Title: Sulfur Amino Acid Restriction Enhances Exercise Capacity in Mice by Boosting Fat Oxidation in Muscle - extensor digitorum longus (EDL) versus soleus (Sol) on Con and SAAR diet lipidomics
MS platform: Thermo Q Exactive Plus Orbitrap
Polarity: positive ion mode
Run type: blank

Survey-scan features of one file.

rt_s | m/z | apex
476 | 434.310 | 4.6e5
476 | 540.332 | 4.3e5
476 | 259.153 | 4.2e5
476 | 460.326 | 4.0e5
476 | 448.326 | 3.6e5
476 | 732.546 | 2.5e5
476 | 594.378 | 2.5e5
477 | 316.284 | 6.5e5
479 | 612.467 | 3.3e5
479 | 400.305 | 3.1e5
480 | 590.426 | 1.6e6
480 | 555.889 | 9.1e5
480 | 642.342 | 5.3e5
480 | 688.519 | 4.1e5
480 | 678.253 | 2.2e5
482 | 614.483 | 8.0e6
482 | 301.140 | 7.0e5
482 | 400.320 | 3.5e5
482 | 526.395 | 2.7e5
483 | 574.316 | 6.0e5
483 | 454.373 | 5.9e5
483 | 579.271 | 2.4e5
485 | 546.400 | 1.4e6
485 | 644.494 | 5.3e5
486 | 443.182 | 3.3e5
486 | 258.242 | 2.6e5
486 | 438.227 | 2.6e5
489 | 600.468 | 7.6e5
489 | 702.400 | 4.2e5
489 | 410.347 | 3.9e5
489 | 707.355 | 2.2e5
491 | 672.526 | 2.3e6
491 | 502.374 | 1.3e6
491 | 286.310 | 3.2e5
492 | 430.258 | 3.9e5
492 | 413.232 | 2.9e5
492 | 746.562 | 2.7e5
495 | 312.362 | 9.7e5
495 | 702.536 | 4.3e5
495 | 349.294 | 2.4e5
497 | 458.347 | 8.5e5
497 | 324.289 | 2.1e5
498 | 512.416 | 1.3e6
500 | 403.232 | 1.3e6
500 | 730.567 | 8.0e5
500 | 425.214 | 5.3e5
500 | 329.159 | 4.0e5
500 | 448.290 | 3.0e5
500 | 490.337 | 3.0e5
500 | 409.198 | 2.8e5
500 | 476.322 | 2.5e5
500 | 361.222 | 2.3e5
500 | 502.337 | 2.3e5
501 | 658.510 | 6.3e5
501 | 293.208 | 2.5e5
503 | 399.358 | 6.9e5
503 | 538.881 | 6.6e5
503 | 533.885 | 2.6e5
503 | 821.570 | 2.1e5
504 | 468.389 | 1.7e6
504 | 371.101 | 6.2e5
504 | 463.130 | 6.2e5
504 | 414.321 | 3.9e5
506 | 311.294 | 7.0e5
506 | 297.082 | 4.8e5
506 | 508.189 | 3.8e5
506 | 445.120 | 3.3e5
506 | 799.557 | 2.7e5
506 | 495.272 | 2.5e5
506 | 475.297 | 2.3e5
506 | 299.061 | 2.1e5
507 | 490.316 | 5.2e5
507 | 430.389 | 3.9e5
509 | 777.544 | 2.5e5
510 | 424.363 | 1.7e6
510 | 755.531 | 3.0e5
510 | 429.318 | 2.2e5
512 | 570.457 | 1.1e6
512 | 336.326 | 1.0e6
512 | 376.318 | 3.3e5
512 | 407.336 | 2.6e5
513 | 392.313 | 3.8e5
513 | 717.614 | 2.8e5
513 | 733.518 | 2.7e5
516 | 711.505 | 2.7e5
518 | 526.431 | 1.3e6
518 | 380.336 | 8.5e5
518 | 689.492 | 2.8e5
519 | 363.310 | 8.6e5
519 | 385.292 | 2.7e5
522 | 667.479 | 2.6e5
524 | 482.405 | 1.5e6
524 | 344.315 | 5.4e5
524 | 672.526 | 3.0e5
525 | 645.466 | 2.5e5
527 | 538.316 | 3.0e5
527 | 341.266 | 2.5e5
527 | 623.452 | 2.4e5
528 | 319.284 | 5.4e5
528 | 628.499 | 4.2e5
530 | 333.300 | 2.9e5
531 | 352.320 | 1.1e6
531 | 374.302 | 3.1e5
531 | 601.439 | 2.0e5
533 | 438.378 | 1.4e6
536 | 584.473 | 5.5e5
537 | 297.239 | 2.2e5
540 | 311.255 | 2.8e5
542 | 394.352 | 6.8e5
542 | 377.325 | 3.2e5
543 | 554.176 | 1.5e6
543 | 371.101 | 9.5e5
543 | 540.447 | 7.2e5
543 | 582.207 | 2.6e5
551 | 496.420 | 8.8e5
554 | 791.559 | 2.1e5
555 | 280.263 | 2.5e5
557 | 315.174 | 6.4e5
557 | 337.156 | 2.9e5
557 | 769.546 | 2.7e5
558 | 697.645 | 7.2e5
558 | 353.341 | 5.4e5
560 | 747.533 | 3.2e5
560 | 876.661 | 2.2e5
561 | 269.099 | 1.6e6
561 | 452.394 | 8.7e5
563 | 717.613 | 3.7e6
563 | 739.595 | 1.6e6
563 | 725.520 | 3.8e5
563 | 762.671 | 3.4e5
563 | 804.718 | 3.2e5
563 | 816.718 | 2.5e5
564 | 775.666 | 2.1e5
566 | 703.507 | 4.1e5
566 | 832.635 | 2.9e5
569 | 399.177 | 4.4e5
570 | 408.368 | 5.1e5
570 | 681.494 | 4.7e5
572 | 788.609 | 2.9e5
573 | 256.263 | 8.6e5
573 | 391.341 | 2.3e5
575 | 659.481 | 5.0e5
575 | 354.336 | 4.9e5
575 | 336.325 | 4.6e5
575 | 376.318 | 3.4e5
576 | 446.347 | 4.2e5
576 | 744.582 | 3.7e5
577 | 451.302 | 8.9e5
577 | 637.467 | 4.4e5
579 | 372.346 | 3.4e5
580 | 429.320 | 6.9e5
582 | 615.454 | 4.2e5
583 | 700.556 | 3.6e5
583 | 445.119 | 3.1e5
585 | 687.602 | 2.6e5
586 | 353.265 | 4.9e5
586 | 593.441 | 3.9e5
586 | 313.273 | 3.7e5
586 | 371.100 | 2.5e5
588 | 628.194 | 2.0e6
588 | 679.634 | 2.7e5
591 | 282.278 | 1.9e6
591 | 304.260 | 3.7e5
591 | 656.530 | 3.6e5
591 | 571.428 | 3.4e5
592 | 699.602 | 1.3e6
592 | 786.707 | 2.9e5
594 | 368.424 | 3.8e5
594 | 721.584 | 2.6e5
595 | 549.415 | 2.9e5
598 | 612.503 | 3.6e5
601 | 768.753 | 9.1e6
601 | 739.701 | 4.8e6
601 | 754.737 | 2.8e6
601 | 782.769 | 2.7e6
601 | 705.636 | 1.0e6
601 | 726.706 | 9.2e5
601 | 763.702 | 6.2e5
601 | 798.763 | 4.8e5
601 | 840.774 | 4.4e5
601 | 826.758 | 4.3e5
601 | 527.402 | 2.7e5
601 | 814.759 | 2.6e5
602 | 681.649 | 6.9e7
602 | 780.753 | 2.4e6
602 | 777.717 | 1.0e6
602 | 663.638 | 5.0e5
602 | 645.626 | 3.4e5
602 | 770.733 | 2.9e5
604 | 625.586 | 8.2e5
604 | 647.568 | 4.1e5
605 | 726.608 | 7.7e5
605 | 702.207 | 3.8e5
605 | 568.477 | 3.5e5
605 | 505.388 | 2.4e5
606 | 701.618 | 2.2e8
606 | 665.595 | 2.6e6
606 | 811.701 | 5.6e5
606 | 701.026 | 4.3e5
606 | 992.743 | 2.2e5
